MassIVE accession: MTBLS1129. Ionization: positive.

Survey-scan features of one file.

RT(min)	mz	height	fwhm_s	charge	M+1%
0.68	221.014	4.7e3	3	-	-
0.68	515.021	4.7e3	4	1	26
0.68	158.152	4.6e3	4	-	-
0.68	427.043	4.5e3	3	-	-
0.68	367.040	4.4e3	2	2	23
0.68	278.532	4.3e3	3	-	-
0.68	206.037	3.8e3	6	-	-
0.69	250.093	2.5e4	5	1	11
0.69	386.024	4.9e3	4	-	-
0.70	290.133	1.0e4	4	-	-
0.70	255.003	6.5e3	6	-	-
0.70	218.977	5.7e3	2	-	-
0.72	345.031	6.8e3	10	-	-
0.72	362.996	4.8e3	3	-	-
0.72	128.951	1.9e4	321	-	-
0.73	227.066	2.1e4	6	-	-
0.73	422.026	1.1e4	9	1	12
0.74	297.058	8.5e3	3	-	-
0.74	281.086	2.5e4	5	-	-
0.74	295.076	4.9e3	4	2	26
0.75	215.092	7.0e3	24	-	-
0.75	241.153	3.7e3	5	-	-
0.76	203.030	5.0e3	9	-	-
0.77	218.148	6.2e3	3	-	-
0.78	126.989	3.9e3	15	-	-
0.78	185.023	3.7e3	9	-	-
0.79	118.121	6.3e3	14	-	-
0.79	273.955	5.9e3	7	-	-
0.79	231.029	5.7e3	8	-	-
0.79	206.047	6.0e3	5	-	-
0.81	310.000	8.9e3	9	-	-
0.81	380.995	8.0e3	7	-	-
0.81	151.033	4.7e3	16	-	-
0.82	402.011	1.5e4	8	1	16
0.82	291.988	1.2e4	9	1	11
0.82	181.024	9.0e3	4	-	-
0.83	135.029	1.3e4	8	-	-
0.83	386.044	1.1e4	10	1	20
0.83	250.961	8.0e3	9	-	-
0.83	264.048	7.8e3	4	-	-
0.83	424.101	7.1e3	11	-	-
0.83	196.985	6.2e3	7	-	-
0.83	218.977	6.1e3	11	-	-
0.83	268.972	5.6e3	4	-	-
0.83	180.539	4.0e3	6	-	-
0.83	412.982	4.0e3	8	-	-
0.83	171.535	2.0e4	6	-	-
0.83	203.007	1.4e4	4	-	-
0.83	323.544	8.9e3	5	2	26
0.83	347.034	7.9e3	7	-	-
0.84	162.529	1.5e4	6	2	11
0.84	153.058	1.2e4	6	-	-
0.84	495.032	6.3e3	3	1	20
0.84	313.050	1.2e4	6	1	22
0.84	210.017	5.7e3	6	-	-
0.84	269.160	5.1e3	4	-	-
0.85	192.007	8.6e3	6	-	-
0.85	646.076	3.9e3	4	-	-
0.85	464.097	5.7e3	3	1	28
0.85	301.075	4.1e3	9	1	30
0.86	204.061	9.0e3	3	-	-
0.86	283.024	8.8e3	5	-	-
0.86	121.063	7.2e3	4	-	-
0.86	268.972	4.0e3	4	-	-
0.87	266.033	2.4e4	5	-	-
0.87	118.064	8.8e3	3	-	-
0.87	317.997	6.7e3	4	-	-
0.87	220.026	4.7e3	3	-	-
0.87	241.153	4.2e3	6	-	-
0.88	218.151	6.2e3	9	-	-
0.90	230.184	1.9e4	6	-	-
0.90	322.076	7.4e3	5	-	-
0.90	249.152	5.4e3	4	-	-
0.91	189.007	1.7e4	3	-	-
0.91	189.520	5.2e3	5	-	-
0.91	180.516	4.9e3	5	-	-
0.91	173.028	4.8e3	3	-	-
0.92	344.057	7.9e3	6	-	-
0.92	360.024	7.4e3	6	-	-
0.92	132.101	2.1e4	3	1	7
0.92	86.096	1.9e4	3	-	-
0.92	216.053	1.7e4	4	-	-
0.92	272.956	4.8e3	3	-	-
0.94	249.149	6.2e3	3	-	-
0.95	112.977	4.0e3	7	-	-
0.95	126.990	3.7e3	11	-	-
0.96	236.070	1.6e4	26	-	-
0.96	218.974	4.2e3	4	-	-
0.96	273.955	7.6e3	8	-	-
0.97	233.112	4.5e3	2	-	-
0.97	241.156	4.3e3	3	-	-
0.97	176.036	2.1e4	4	1	9
0.97	337.540	5.1e3	4	-	-
0.97	242.562	4.9e3	3	-	-
0.97	185.022	4.3e3	11	-	-
0.98	174.149	5.7e3	7	-	-
0.99	275.090	4.6e3	5	-	-
1.00	267.056	8.5e3	5	-	-
1.00	399.110	4.9e3	3	-	-
1.00	347.148	9.3e3	3	-	-
1.00	200.075	6.2e3	2	-	-
1.00	322.106	4.8e3	5	-	-
1.00	470.183	4.4e3	3	-	-
1.00	268.016	4.4e3	3	-	-
1.01	300.005	6.9e3	4	-	-
1.01	432.239	6.1e3	3	1	26
1.01	421.562	4.0e3	4	2	46
1.01	232.026	3.7e3	3	-	-
1.01	429.550	5.3e3	4	2	36
1.02	77.038	2.1e4	2	-	-
1.02	88.021	1.7e4	1	-	-
1.02	280.093	1.1e4	2	-	-
1.02	231.905	1.0e4	1	-	-
1.02	151.033	9.3e3	2	-	-
1.02	259.988	7.7e3	3	-	-
1.02	101.949	4.9e3	16	-	-
1.03	170.065	1.9e4	6	-	-
1.03	673.081	7.6e3	5	1	30
1.03	174.146	4.9e3	4	-	-
1.03	136.062	1.4e4	2	-	-
1.03	269.569	1.2e4	3	-	-
1.03	407.109	9.3e3	4	-	-
1.03	193.067	7.6e3	6	2	20
1.04	689.052	9.2e3	5	1	32
1.04	670.080	6.4e3	4	2	52
1.04	667.071	5.5e3	4	1	32
1.04	749.071	5.3e3	6	-	-
1.04	257.076	4.6e3	6	-	-
1.04	317.545	4.2e3	6	-	-
1.04	787.020	4.1e3	6	1	32
1.04	662.091	4.0e3	5	2	89
1.04	275.569	2.6e4	3	-	-
1.04	538.126	2.5e4	4	1	20
1.04	307.400	2.4e4	4	-	-
1.04	613.412	1.8e4	3	-	-
1.04	217.710	1.6e4	5	3	25
1.04	319.068	1.2e4	5	2	28
1.04	353.017	1.2e4	6	2	30
1.04	338.039	9.7e3	7	2	35
1.04	242.562	9.4e3	4	-	-
1.04	299.071	8.2e3	5	-	-
1.04	651.606	5.5e3	4	1	27
1.04	405.000	4.8e3	9	-	-
1.04	666.071	4.2e3	4	-	-
1.04	307.766	4.0e3	4	-	-
1.04	310.058	3.9e3	7	-	-
1.04	381.087	3.9e3	4	-	-
1.05	337.043	2.7e4	3	2	38
1.05	334.044	1.4e4	7	2	29
1.05	409.083	1.3e4	4	1	19
1.05	394.014	7.6e3	9	-	-
1.05	202.372	6.8e3	4	3	34
1.05	261.534	5.3e3	7	-	-
1.05	447.389	4.0e3	4	3	78
1.05	467.087	3.9e3	5	-	-
1.05	412.988	8.5e3	9	2	31
1.05	328.053	6.7e3	7	-	-
1.05	364.005	5.1e3	3	2	38
1.05	347.026	4.3e3	10	2	23
1.05	294.541	4.1e3	5	-	-
1.05	387.007	4.0e3	8	-	-
1.08	241.153	4.5e3	9	-	-
1.10	189.007	1.8e4	3	1	9
1.10	272.960	4.3e3	1	-	-
1.11	140.998	8.9e3	4	-	-
1.12	195.964	6.2e3	26	-	-
1.12	236.999	4.1e3	9	-	-
1.13	257.979	5.2e3	2	-	-
1.14	185.024	5.2e3	7	-	-
1.15	311.125	4.2e3	5	1	18
1.16	218.974	4.8e3	3	-	-
1.16	272.936	4.6e3	3	-	-
1.16	311.121	3.7e3	4	1	20
1.17	154.989	6.4e3	158	-	-
1.17	236.073	2.6e4	9	-	-
1.17	175.048	4.6e3	5	-	-
1.18	145.002	4.2e3	7	-	-
1.19	236.070	2.5e4	8	-	-
1.20	126.991	4.4e3	14	-	-
1.20	232.930	5.7e3	4	-	-
1.21	159.969	1.1e4	76	-	-
1.21	255.010	3.9e3	14	-	-
1.22	129.979	4.0e3	5	-	-
1.22	215.093	8.0e3	60	-	-
1.22	239.969	4.0e3	3	-	-
1.24	185.115	5.3e3	5	-	-
1.25	269.106	2.8e4	4	1	11
1.25	153.065	5.7e3	5	-	-
1.25	241.979	4.2e3	8	-	-
1.25	119.035	5.2e3	5	-	-
1.26	129.979	4.1e3	3	-	-
1.27	348.070	2.4e4	6	1	12
1.27	223.032	4.0e3	5	-	-
1.28	239.966	4.0e3	14	-	-
1.28	182.984	4.2e3	52	-	-
1.30	272.933	4.9e3	11	-	-
1.31	236.995	4.8e3	4	-	-
1.31	101.950	4.0e3	47	-	-
1.32	158.962	8.0e3	29	-	-
1.32	208.943	4.1e3	28	-	-
